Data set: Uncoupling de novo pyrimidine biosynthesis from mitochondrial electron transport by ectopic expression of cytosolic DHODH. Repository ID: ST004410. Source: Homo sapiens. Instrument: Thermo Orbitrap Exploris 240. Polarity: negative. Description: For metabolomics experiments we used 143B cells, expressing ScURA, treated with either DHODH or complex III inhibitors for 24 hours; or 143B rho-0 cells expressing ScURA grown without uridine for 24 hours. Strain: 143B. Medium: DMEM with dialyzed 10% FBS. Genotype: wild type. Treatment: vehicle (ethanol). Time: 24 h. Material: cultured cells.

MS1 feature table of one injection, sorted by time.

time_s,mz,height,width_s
662,272.934,2.7e5,8
663,226.862,5.6e5,29
664,166.054,5.1e5,57
664,285.271,2.9e5,9
664,202.072,2.4e5,14
664,185.155,2.0e5,30
664,234.923,1.8e5,8
664,161.046,1.6e5,12
664,103.999,1.4e5,9
665,194.906,1.8e6,26
665,134.895,1.2e6,6
665,100.986,2.5e5,36
666,75.009,7.4e5,146
668,156.946,4.6e5,23
668,392.892,2.2e5,33
668,185.082,1.9e5,8
669,196.895,2.2e6,4
669,194.906,1.7e6,5
669,419.987,8.3e5,7
670,98.967,7.7e5,116
670,87.045,2.2e5,14
670,270.216,1.8e5,7
671,60.986,5.8e5,7
672,60.009,5.3e5,79
672,184.961,1.9e5,7
673,440.021,2.9e5,10
673,281.160,2.4e5,8
673,115.004,1.9e5,15
674,240.051,6.6e5,10
674,615.985,3.0e5,8
674,269.248,1.8e5,8
674,216.051,1.4e5,6
675,496.026,1.5e6,9
675,342.043,8.3e5,8
675,539.990,2.8e5,6
675,285.271,2.5e5,7
676,159.528,3.1e5,11
676,344.319,2.2e5,12
676,143.108,1.7e5,13
677,61.001,4.1e5,7
